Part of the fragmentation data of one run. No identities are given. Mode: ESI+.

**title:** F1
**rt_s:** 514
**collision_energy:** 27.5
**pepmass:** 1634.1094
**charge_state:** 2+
| mass/charge | norm. int. |
| ---: | ---: |
| 623.505 | 10 |
| 645.488 | 100 |
| 769.480 | 61 |
| 828.554 | 56 |
$$$$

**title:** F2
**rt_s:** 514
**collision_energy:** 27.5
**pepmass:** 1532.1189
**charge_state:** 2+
| mass/charge | norm. int. |
| ---: | ---: |
| 542.493 | 78 |
| 543.497 | 44 |
| 623.505 | 6 |
| 645.488 | 53 |
| 646.491 | 40 |
| 666.486 | 100 |
| 667.489 | 59 |
| 725.560 | 62 |
| 726.562 | 39 |
| 769.480 | 34 |
| 770.484 | 28 |
| 828.555 | 38 |
| 829.558 | 30 |
$$$$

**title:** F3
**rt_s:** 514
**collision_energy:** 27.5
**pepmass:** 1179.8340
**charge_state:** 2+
| mass/charge | norm. int. |
| ---: | ---: |
| 198.089 | 5 |
| 513.239 | 4 |
| 542.492 | 69 |
| 543.498 | 21 |
| 623.502 | 9 |
| 645.488 | 100 |
| 646.491 | 30 |
| 666.486 | 72 |
| 667.491 | 19 |
| 725.559 | 34 |
| 726.570 | 10 |
| 769.480 | 52 |
| 770.483 | 21 |
| 828.554 | 46 |
| 829.559 | 14 |
$$$$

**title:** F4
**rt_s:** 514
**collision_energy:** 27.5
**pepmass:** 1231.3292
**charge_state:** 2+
| mass/charge | norm. int. |
| ---: | ---: |
| 623.508 | 10 |
| 645.487 | 100 |
| 646.490 | 35 |
| 769.482 | 53 |
| 770.484 | 19 |
| 828.554 | 38 |
| 829.555 | 13 |
$$$$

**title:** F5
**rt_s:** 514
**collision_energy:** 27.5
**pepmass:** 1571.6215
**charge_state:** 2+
| mass/charge | norm. int. |
| ---: | ---: |
| 542.495 | 36 |
| 550.330 | 13 |
| 596.492 | 14 |
| 645.488 | 100 |
| 646.491 | 26 |
| 666.486 | 50 |
| 667.494 | 20 |
| 725.563 | 25 |
| 726.564 | 18 |
| 769.482 | 76 |
| 770.475 | 15 |
| 806.573 | 25 |
| 828.551 | 65 |
| 829.564 | 19 |
| 1468.611 | 13 |
| 1725.685 | 14 |
| 1779.218 | 14 |
| 1791.188 | 16 |
$$$$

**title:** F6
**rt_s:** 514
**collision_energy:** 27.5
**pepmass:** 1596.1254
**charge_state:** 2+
| mass/charge | norm. int. |
| ---: | ---: |
| 542.491 | 52 |
| 543.499 | 10 |
| 645.488 | 100 |
| 646.488 | 26 |
| 666.485 | 70 |
| 667.495 | 16 |
| 671.504 | 43 |
| 672.508 | 10 |
| 711.851 | 7 |
| 725.559 | 35 |
| 726.561 | 9 |
| 769.481 | 55 |
| 770.487 | 9 |
| 795.488 | 29 |
| 828.556 | 55 |
| 829.560 | 13 |
| 854.569 | 31 |
| 1362.980 | 7 |
$$$$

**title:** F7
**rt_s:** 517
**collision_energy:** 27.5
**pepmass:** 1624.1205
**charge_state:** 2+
| mass/charge | norm. int. |
| ---: | ---: |
| 329.950 | 29 |
| 603.119 | 33 |
| 645.489 | 100 |
| 646.494 | 79 |
| 666.487 | 44 |
| 671.505 | 35 |
| 672.503 | 35 |
| 701.561 | 37 |
| 769.484 | 57 |
| 770.488 | 78 |
| 795.494 | 37 |
| 828.562 | 89 |
| 829.568 | 47 |
$$$$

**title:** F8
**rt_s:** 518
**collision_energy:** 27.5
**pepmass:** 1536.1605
| mass/charge | norm. int. |
| ---: | ---: |
| 146.982 | 8 |
| 184.074 | 100 |
| 185.078 | 4 |
$$$$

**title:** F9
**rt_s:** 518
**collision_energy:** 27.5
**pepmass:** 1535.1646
| mass/charge | norm. int. |
| ---: | ---: |
| 125.000 | 6 |
| 146.982 | 14 |
| 184.074 | 100 |
| 545.450 | 6 |
| 645.490 | 8 |
| 646.491 | 9 |
$$$$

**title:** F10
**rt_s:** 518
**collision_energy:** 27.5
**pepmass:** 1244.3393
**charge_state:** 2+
| mass/charge | norm. int. |
| ---: | ---: |
| 198.090 | 4 |
| 577.567 | 13 |
| 623.506 | 11 |
| 645.488 | 100 |
| 646.487 | 14 |
| 649.521 | 5 |
| 671.503 | 49 |
| 672.509 | 13 |
| 701.558 | 10 |
| 760.632 | 6 |
| 769.481 | 41 |
| 770.489 | 14 |
| 795.503 | 22 |
| 828.551 | 41 |
| 829.566 | 11 |
| 854.566 | 24 |
| 1905.990 | 6 |
| 2125.067 | 6 |
$$$$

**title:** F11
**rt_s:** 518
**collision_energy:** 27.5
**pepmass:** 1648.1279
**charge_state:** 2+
| mass/charge | norm. int. |
| ---: | ---: |
| 542.486 | 11 |
| 623.507 | 11 |
| 645.488 | 100 |
| 646.486 | 27 |
| 671.504 | 29 |
| 672.510 | 12 |
| 701.562 | 15 |
| 760.638 | 17 |
| 769.481 | 52 |
| 770.487 | 14 |
| 795.495 | 13 |
| 828.552 | 45 |
| 829.562 | 17 |
| 854.570 | 18 |
| 855.579 | 9 |
| 1426.455 | 9 |
| 2595.417 | 8 |
| 2789.597 | 10 |
$$$$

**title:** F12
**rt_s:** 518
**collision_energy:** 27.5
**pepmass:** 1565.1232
| mass/charge | norm. int. |
| ---: | ---: |
| 146.982 | 5 |
| 184.074 | 100 |
| 185.077 | 8 |
| 542.497 | 5 |
| 577.566 | 9 |
| 645.487 | 6 |
| 769.484 | 5 |
| 1347.215 | 5 |
$$$$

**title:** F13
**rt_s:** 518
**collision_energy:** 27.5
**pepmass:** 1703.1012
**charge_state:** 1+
| mass/charge | norm. int. |
| ---: | ---: |
| 146.982 | 18 |
| 328.324 | 14 |
| 453.737 | 12 |
| 488.605 | 13 |
| 503.362 | 13 |
| 577.563 | 20 |
| 623.502 | 20 |
| 629.196 | 23 |
| 645.486 | 100 |
| 646.495 | 53 |
| 671.507 | 18 |
| 701.563 | 16 |
| 769.479 | 47 |
| 770.478 | 29 |
| 828.553 | 23 |
| 829.568 | 20 |
| 1182.372 | 17 |
| 1416.349 | 23 |
$$$$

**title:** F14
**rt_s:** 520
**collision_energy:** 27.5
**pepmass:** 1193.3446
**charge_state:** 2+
| mass/charge | norm. int. |
| ---: | ---: |
| 242.498 | 17 |
| 446.981 | 24 |
| 524.799 | 18 |
| 542.490 | 100 |
| 577.571 | 45 |
| 645.491 | 47 |
| 666.485 | 90 |
| 667.497 | 28 |
| 669.780 | 20 |
| 671.505 | 68 |
| 701.566 | 63 |
| 725.559 | 29 |
| 760.634 | 26 |
| 769.490 | 26 |
| 795.505 | 22 |
| 828.561 | 46 |
| 854.584 | 36 |
| 1380.412 | 24 |
$$$$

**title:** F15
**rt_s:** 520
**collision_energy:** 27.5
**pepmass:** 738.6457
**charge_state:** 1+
| mass/charge | norm. int. |
| ---: | ---: |
| 184.074 | 100 |
$$$$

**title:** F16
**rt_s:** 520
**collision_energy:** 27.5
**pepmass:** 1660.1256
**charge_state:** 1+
| mass/charge | norm. int. |
| ---: | ---: |
| 146.982 | 38 |
| 198.089 | 13 |
| 577.567 | 18 |
| 623.511 | 11 |
| 645.487 | 87 |
| 646.490 | 51 |
| 649.524 | 11 |
| 671.503 | 100 |
| 672.508 | 54 |
| 701.560 | 12 |
| 769.479 | 27 |
| 770.487 | 16 |
| 795.497 | 23 |
| 796.507 | 15 |
| 828.555 | 16 |
| 829.565 | 9 |
| 854.571 | 17 |
| 855.577 | 13 |
$$$$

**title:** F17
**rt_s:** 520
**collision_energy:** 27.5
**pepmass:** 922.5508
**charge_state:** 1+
| mass/charge | norm. int. |
| ---: | ---: |
| 86.097 | 26 |
| 91.953 | 26 |
| 146.982 | 39 |
| 420.817 | 4 |
| 649.518 | 13 |
| 671.398 | 6 |
| 671.503 | 100 |
| 795.498 | 26 |
| 854.558 | 11 |
$$$$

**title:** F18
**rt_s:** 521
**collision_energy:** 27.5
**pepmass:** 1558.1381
| mass/charge | norm. int. |
| ---: | ---: |
| 146.982 | 38 |
| 184.074 | 30 |
| 542.494 | 89 |
| 543.497 | 37 |
| 577.568 | 100 |
| 578.574 | 18 |
| 666.488 | 65 |
| 667.492 | 45 |
| 671.505 | 45 |
| 672.505 | 22 |
| 701.560 | 47 |
| 725.564 | 18 |
| 760.638 | 24 |
| 776.456 | 14 |
| 795.486 | 14 |
| 973.906 | 15 |
| 1243.514 | 17 |
| 1510.025 | 16 |
$$$$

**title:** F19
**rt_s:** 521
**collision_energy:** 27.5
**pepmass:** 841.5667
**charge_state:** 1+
| mass/charge | norm. int. |
| ---: | ---: |
| 62.965 | 14 |
| 91.948 | 37 |
| 91.954 | 100 |
| 129.990 | 16 |
| 195.252 | 20 |
| 213.030 | 16 |
| 395.086 | 17 |
| 479.579 | 22 |
$$$$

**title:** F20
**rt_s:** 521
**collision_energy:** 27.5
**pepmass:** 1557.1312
| mass/charge | norm. int. |
| ---: | ---: |
| 146.982 | 27 |
| 164.583 | 9 |
| 170.812 | 8 |
| 184.074 | 46 |
| 259.914 | 10 |
| 382.835 | 12 |
| 528.613 | 12 |
| 542.493 | 100 |
| 549.248 | 12 |
| 577.568 | 28 |
| 605.095 | 12 |
| 645.484 | 14 |
| 666.486 | 68 |
| 671.501 | 79 |
| 701.556 | 19 |
| 725.565 | 22 |
| 795.488 | 28 |
| 1540.029 | 14 |
$$$$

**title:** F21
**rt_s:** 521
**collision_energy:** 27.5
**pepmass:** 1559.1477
| mass/charge | norm. int. |
| ---: | ---: |
| 120.648 | 12 |
| 134.696 | 11 |
| 146.982 | 44 |
| 167.001 | 13 |
| 184.074 | 41 |
| 184.459 | 13 |
| 196.993 | 13 |
| 542.497 | 54 |
| 543.496 | 45 |
| 577.567 | 100 |
| 578.570 | 60 |
| 666.485 | 45 |
| 667.486 | 40 |
| 671.510 | 35 |
| 672.517 | 35 |
| 701.566 | 65 |
| 702.567 | 51 |
| 1238.726 | 22 |
$$$$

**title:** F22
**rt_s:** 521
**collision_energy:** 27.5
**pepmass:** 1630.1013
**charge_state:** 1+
| mass/charge | norm. int. |
| ---: | ---: |
| 132.774 | 4 |
| 146.982 | 13 |
| 167.688 | 4 |
| 184.074 | 100 |
| 241.230 | 5 |
| 422.869 | 6 |
| 563.449 | 7 |
| 577.562 | 8 |
| 613.181 | 7 |
| 645.491 | 14 |
| 671.504 | 8 |
$$$$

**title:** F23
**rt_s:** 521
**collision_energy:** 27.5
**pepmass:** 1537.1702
| mass/charge | norm. int. |
| ---: | ---: |
| 146.982 | 7 |
| 184.074 | 100 |
| 185.078 | 6 |
| 577.560 | 6 |
| 701.559 | 4 |
$$$$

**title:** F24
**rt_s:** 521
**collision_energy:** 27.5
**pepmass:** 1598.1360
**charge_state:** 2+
| mass/charge | norm. int. |
| ---: | ---: |
| 462.143 | 26 |
| 519.018 | 29 |
| 520.551 | 29 |
| 577.564 | 48 |
| 645.492 | 90 |
| 646.496 | 48 |
| 671.506 | 58 |
| 701.562 | 100 |
| 702.563 | 39 |
| 760.634 | 55 |
| 769.479 | 74 |
| 770.478 | 31 |
| 792.568 | 28 |
| 828.555 | 55 |
| 936.623 | 31 |
| 1117.702 | 30 |
$$$$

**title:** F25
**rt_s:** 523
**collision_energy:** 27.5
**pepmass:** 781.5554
| mass/charge | norm. int. |
| ---: | ---: |
| 86.097 | 5 |
| 91.954 | 5 |
| 184.074 | 100 |
| 185.077 | 14 |
$$$$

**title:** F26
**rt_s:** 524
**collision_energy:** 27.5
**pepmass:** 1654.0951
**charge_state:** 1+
| mass/charge | norm. int. |
| ---: | ---: |
| 146.982 | 81 |
| 205.876 | 35 |
| 207.178 | 29 |
| 212.294 | 32 |
| 217.895 | 28 |
| 292.843 | 33 |
| 392.609 | 43 |
| 457.225 | 38 |
| 571.476 | 58 |
| 671.504 | 100 |
| 795.505 | 53 |
| 1116.913 | 47 |
$$$$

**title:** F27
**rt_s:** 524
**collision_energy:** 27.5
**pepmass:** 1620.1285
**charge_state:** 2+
| mass/charge | norm. int. |
| ---: | ---: |
| 277.303 | 25 |
| 401.251 | 31 |
| 532.752 | 37 |
| 577.568 | 62 |
| 645.492 | 77 |
| 671.507 | 33 |
| 701.558 | 100 |
| 720.569 | 45 |
| 754.544 | 45 |
| 760.625 | 53 |
| 761.638 | 41 |
| 769.485 | 45 |
| 792.567 | 35 |
$$$$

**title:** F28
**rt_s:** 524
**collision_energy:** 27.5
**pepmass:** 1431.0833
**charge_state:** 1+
| mass/charge | norm. int. |
| ---: | ---: |
| 125.979 | 58 |
| 146.982 | 100 |
| 403.185 | 74 |
| 666.483 | 91 |
| 668.776 | 89 |
| 1094.767 | 94 |
$$$$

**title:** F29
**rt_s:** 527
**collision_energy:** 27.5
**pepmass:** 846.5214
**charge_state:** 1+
| mass/charge | norm. int. |
| ---: | ---: |
| 78.076 | 5 |
| 91.948 | 23 |
| 91.955 | 24 |
| 95.080 | 5 |
| 95.086 | 6 |
| 120.967 | 19 |
| 122.845 | 5 |
| 124.037 | 11 |
| 162.958 | 5 |
| 184.074 | 15 |
| 193.808 | 5 |
| 205.994 | 6 |
| 222.015 | 100 |
| 272.201 | 5 |
| 339.285 | 6 |
| 347.898 | 6 |
| 647.494 | 9 |
| 731.291 | 6 |
$$$$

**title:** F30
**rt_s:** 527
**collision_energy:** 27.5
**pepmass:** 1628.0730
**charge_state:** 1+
| mass/charge | norm. int. |
| ---: | ---: |
| 121.711 | 14 |
| 146.234 | 15 |
| 146.982 | 55 |
| 184.074 | 32 |
| 213.517 | 19 |
| 313.155 | 26 |
| 532.033 | 22 |
| 571.468 | 50 |
| 621.489 | 100 |
| 645.490 | 45 |
| 695.473 | 41 |
| 745.486 | 43 |
| 754.533 | 29 |
| 1074.745 | 32 |
$$$$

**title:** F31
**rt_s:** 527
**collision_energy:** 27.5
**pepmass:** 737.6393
| mass/charge | norm. int. |
| ---: | ---: |
| 184.074 | 100 |
$$$$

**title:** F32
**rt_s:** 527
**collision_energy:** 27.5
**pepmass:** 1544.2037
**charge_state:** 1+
| mass/charge | norm. int. |
| ---: | ---: |
| 146.981 | 15 |
| 184.074 | 100 |
| 193.921 | 4 |
| 198.090 | 5 |
| 269.231 | 5 |
| 307.917 | 5 |
| 529.284 | 6 |
| 577.567 | 25 |
| 578.570 | 19 |
| 579.571 | 10 |
| 621.490 | 18 |
| 622.495 | 12 |
| 701.562 | 17 |
| 702.557 | 27 |
| 703.564 | 7 |
| 1155.863 | 7 |
$$$$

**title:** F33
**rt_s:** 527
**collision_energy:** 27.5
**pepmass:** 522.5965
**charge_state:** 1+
| mass/charge | norm. int. |
| ---: | ---: |
| 58.066 | 4 |
| 91.950 | 5 |
| 184.074 | 5 |
| 522.599 | 100 |
$$$$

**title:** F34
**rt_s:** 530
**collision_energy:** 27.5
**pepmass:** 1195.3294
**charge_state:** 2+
| mass/charge | norm. int. |
| ---: | ---: |
| 313.274 | 6 |
| 599.505 | 7 |
| 621.487 | 100 |
| 622.491 | 30 |
| 745.481 | 43 |
| 746.484 | 15 |
| 804.554 | 47 |
| 805.558 | 15 |
$$$$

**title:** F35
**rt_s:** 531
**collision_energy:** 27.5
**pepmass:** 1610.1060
| mass/charge | norm. int. |
| ---: | ---: |
| 123.126 | 14 |
| 127.433 | 15 |
| 128.878 | 16 |
| 129.278 | 16 |
| 146.982 | 26 |
| 169.052 | 21 |
| 184.073 | 100 |
| 621.490 | 90 |
| 645.488 | 32 |
| 804.563 | 32 |
| 833.562 | 28 |
| 855.633 | 28 |
$$$$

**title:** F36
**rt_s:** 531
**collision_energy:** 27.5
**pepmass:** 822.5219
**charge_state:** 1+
| mass/charge | norm. int. |
| ---: | ---: |
| 65.949 | 10 |
| 86.097 | 20 |
| 91.953 | 46 |
| 129.136 | 9 |
| 162.955 | 13 |
| 184.074 | 100 |
| 185.077 | 30 |
| 288.754 | 10 |
| 311.349 | 10 |
$$$$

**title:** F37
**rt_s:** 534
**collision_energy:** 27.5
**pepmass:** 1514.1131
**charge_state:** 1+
| mass/charge | norm. int. |
| ---: | ---: |
| 184.074 | 100 |
$$$$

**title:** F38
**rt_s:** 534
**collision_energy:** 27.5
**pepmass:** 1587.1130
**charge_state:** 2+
| mass/charge | norm. int. |
| ---: | ---: |
| 313.275 | 4 |
| 599.504 | 7 |
| 621.487 | 100 |
| 622.491 | 54 |
| 745.480 | 54 |
| 746.484 | 36 |
| 804.554 | 59 |
| 805.558 | 41 |
$$$$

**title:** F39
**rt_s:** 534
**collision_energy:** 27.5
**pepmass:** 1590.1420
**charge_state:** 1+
| mass/charge | norm. int. |
| ---: | ---: |
| 184.074 | 100 |
$$$$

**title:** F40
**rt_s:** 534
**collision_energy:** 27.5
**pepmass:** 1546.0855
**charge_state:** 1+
| mass/charge | norm. int. |
| ---: | ---: |
| 146.982 | 5 |
| 184.074 | 100 |
| 621.487 | 22 |
| 745.478 | 8 |
| 782.575 | 5 |
| 804.554 | 5 |
$$$$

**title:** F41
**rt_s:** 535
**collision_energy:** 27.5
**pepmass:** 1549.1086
| mass/charge | norm. int. |
| ---: | ---: |
| 184.074 | 100 |
| 185.077 | 11 |
| 621.494 | 6 |
| 622.496 | 7 |
| 623.501 | 4 |
$$$$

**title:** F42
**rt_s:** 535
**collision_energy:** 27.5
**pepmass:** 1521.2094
| mass/charge | norm. int. |
| ---: | ---: |
| 184.074 | 100 |
$$$$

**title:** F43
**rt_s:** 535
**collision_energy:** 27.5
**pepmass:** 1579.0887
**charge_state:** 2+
| mass/charge | norm. int. |
| ---: | ---: |
| 243.115 | 17 |
| 281.405 | 17 |
| 526.335 | 24 |
| 621.487 | 100 |
| 622.494 | 59 |
| 680.713 | 20 |
| 732.266 | 24 |
| 745.480 | 85 |
| 746.490 | 51 |
| 804.555 | 64 |
| 805.554 | 64 |
| 806.562 | 26 |
| 1037.854 | 25 |
| 1476.115 | 25 |
| 2366.213 | 27 |
$$$$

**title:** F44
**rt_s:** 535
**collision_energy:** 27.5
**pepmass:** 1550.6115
| mass/charge | norm. int. |
| ---: | ---: |
| 184.074 | 100 |
| 621.480 | 7 |
$$$$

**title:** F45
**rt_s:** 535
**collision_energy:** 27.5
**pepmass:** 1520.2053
| mass/charge | norm. int. |
| ---: | ---: |
| 125.001 | 4 |
| 184.074 | 100 |
$$$$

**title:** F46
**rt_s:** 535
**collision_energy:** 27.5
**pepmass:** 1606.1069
| mass/charge | norm. int. |
| ---: | ---: |
| 128.558 | 6 |
| 161.063 | 6 |
| 179.459 | 6 |
| 184.074 | 100 |
| 369.106 | 9 |
| 373.444 | 8 |
| 440.969 | 8 |
| 526.333 | 14 |
| 1127.069 | 9 |
| 1328.090 | 10 |
$$$$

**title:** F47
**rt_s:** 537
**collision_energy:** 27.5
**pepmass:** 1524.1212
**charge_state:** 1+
| mass/charge | norm. int. |
| ---: | ---: |
| 184.074 | 100 |
| 185.078 | 6 |
$$$$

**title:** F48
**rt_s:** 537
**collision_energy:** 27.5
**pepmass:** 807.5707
| mass/charge | norm. int. |
| ---: | ---: |
| 86.097 | 5 |
| 184.074 | 100 |
| 185.078 | 11 |
$$$$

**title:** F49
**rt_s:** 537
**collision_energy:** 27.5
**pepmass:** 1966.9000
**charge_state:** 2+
| mass/charge | norm. int. |
| ---: | ---: |
| 313.275 | 5 |
| 571.472 | 4 |
| 599.507 | 8 |
| 621.487 | 100 |
| 622.492 | 29 |
| 623.496 | 6 |
| 745.481 | 64 |
| 746.487 | 24 |
| 780.554 | 4 |
| 782.571 | 29 |
| 783.575 | 8 |
| 804.554 | 99 |
| 805.556 | 37 |
| 806.563 | 9 |
| 1586.127 | 5 |
| 1587.138 | 5 |
$$$$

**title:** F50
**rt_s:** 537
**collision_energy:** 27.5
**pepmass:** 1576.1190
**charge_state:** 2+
| mass/charge | norm. int. |
| ---: | ---: |
| 313.274 | 6 |
| 478.331 | 12 |
| 526.332 | 20 |
| 599.506 | 10 |
| 600.510 | 6 |
| 621.488 | 100 |
| 622.493 | 46 |
| 745.480 | 51 |
| 746.487 | 29 |
| 782.575 | 27 |
| 783.576 | 17 |
| 804.553 | 73 |
| 805.556 | 33 |
| 806.558 | 6 |
| 1184.854 | 6 |
| 1564.128 | 4 |
| 1576.117 | 6 |
$$$$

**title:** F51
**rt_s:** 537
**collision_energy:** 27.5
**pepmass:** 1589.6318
| mass/charge | norm. int. |
| ---: | ---: |
| 184.074 | 100 |
| 621.489 | 4 |
| 622.491 | 5 |
$$$$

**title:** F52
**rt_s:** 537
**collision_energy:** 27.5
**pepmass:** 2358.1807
| mass/charge | norm. int. |
| ---: | ---: |
| 184.074 | 100 |
| 198.090 | 17 |
| 597.489 | 5 |
| 599.506 | 8 |
| 621.487 | 92 |
| 622.491 | 35 |
| 623.497 | 7 |
| 647.508 | 8 |
| 648.505 | 5 |
| 745.480 | 43 |
| 746.485 | 23 |
| 747.489 | 7 |
| 782.570 | 9 |
| 796.592 | 4 |
| 804.555 | 43 |
| 805.559 | 19 |
| 830.574 | 5 |
| 1677.281 | 4 |
$$$$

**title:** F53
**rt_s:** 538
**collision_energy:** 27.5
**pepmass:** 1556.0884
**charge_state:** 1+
| mass/charge | norm. int. |
| ---: | ---: |
| 184.074 | 100 |
| 185.077 | 7 |
$$$$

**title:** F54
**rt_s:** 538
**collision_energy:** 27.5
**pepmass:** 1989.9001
| mass/charge | norm. int. |
| ---: | ---: |
| 146.982 | 16 |
| 184.074 | 21 |
| 198.090 | 8 |
| 313.276 | 6 |
| 526.336 | 4 |
| 599.510 | 11 |
| 621.487 | 100 |
| 622.495 | 11 |
| 647.500 | 24 |
| 745.480 | 45 |
| 746.488 | 6 |
| 771.505 | 11 |
| 804.551 | 35 |
| 805.552 | 7 |
| 830.579 | 8 |
| 1120.897 | 5 |
$$$$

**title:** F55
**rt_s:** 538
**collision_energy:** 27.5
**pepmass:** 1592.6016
| mass/charge | norm. int. |
| ---: | ---: |
| 184.074 | 100 |
| 185.077 | 11 |
$$$$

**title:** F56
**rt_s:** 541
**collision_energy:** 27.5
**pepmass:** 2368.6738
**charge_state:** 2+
| mass/charge | norm. int. |
| ---: | ---: |
| 621.488 | 96 |
| 622.492 | 19 |
| 647.503 | 9 |
| 730.184 | 6 |
| 745.480 | 70 |
| 746.491 | 14 |
| 771.492 | 7 |
| 772.497 | 6 |
| 782.584 | 5 |
| 804.554 | 100 |
| 805.558 | 22 |
| 806.951 | 6 |
| 830.574 | 9 |
| 1211.182 | 5 |
| 1336.259 | 6 |
| 1586.108 | 8 |
| 1587.101 | 6 |
| 1686.705 | 7 |
$$$$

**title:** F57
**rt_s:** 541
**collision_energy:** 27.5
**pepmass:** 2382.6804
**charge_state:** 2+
| mass/charge | norm. int. |
| ---: | ---: |
| 599.505 | 9 |
| 621.488 | 95 |
| 622.491 | 43 |
| 623.497 | 6 |
| 647.502 | 32 |
| 648.502 | 13 |
| 721.482 | 7 |
| 745.481 | 65 |
| 746.488 | 23 |
| 771.497 | 26 |
| 772.507 | 9 |
| 780.548 | 7 |
| 804.554 | 100 |
| 805.558 | 37 |
| 806.564 | 9 |
| 830.568 | 36 |
| 831.583 | 14 |
| 1586.104 | 6 |
$$$$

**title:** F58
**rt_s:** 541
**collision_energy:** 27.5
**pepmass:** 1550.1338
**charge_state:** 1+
| mass/charge | norm. int. |
| ---: | ---: |
| 184.074 | 100 |
$$$$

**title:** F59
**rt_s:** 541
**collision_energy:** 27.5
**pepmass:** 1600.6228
| mass/charge | norm. int. |
| ---: | ---: |
| 146.982 | 55 |
| 184.074 | 46 |
| 198.089 | 8 |
| 313.274 | 9 |
| 599.510 | 9 |
| 621.487 | 100 |
| 622.492 | 61 |
| 623.495 | 13 |
| 647.503 | 60 |
| 648.509 | 30 |
| 745.482 | 36 |
| 746.479 | 22 |
| 771.496 | 16 |
| 772.501 | 10 |
| 804.557 | 30 |
| 805.560 | 18 |
| 830.572 | 14 |
| 831.570 | 8 |
$$$$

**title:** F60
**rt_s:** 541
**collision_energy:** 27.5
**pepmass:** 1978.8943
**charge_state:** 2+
| mass/charge | norm. int. |
| ---: | ---: |
| 597.485 | 14 |
| 599.504 | 7 |
| 621.488 | 100 |
| 622.493 | 33 |
| 623.495 | 6 |
| 647.501 | 32 |
| 648.509 | 8 |
| 721.480 | 9 |
| 745.481 | 62 |
| 746.485 | 25 |
| 747.490 | 6 |
| 771.495 | 14 |
| 780.552 | 19 |
| 804.554 | 80 |
| 805.554 | 32 |
| 806.564 | 6 |
| 830.571 | 22 |
| 831.579 | 6 |
$$$$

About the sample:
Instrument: Thermo Q Exactive Orbitrap
Run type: pooled QC
Sample: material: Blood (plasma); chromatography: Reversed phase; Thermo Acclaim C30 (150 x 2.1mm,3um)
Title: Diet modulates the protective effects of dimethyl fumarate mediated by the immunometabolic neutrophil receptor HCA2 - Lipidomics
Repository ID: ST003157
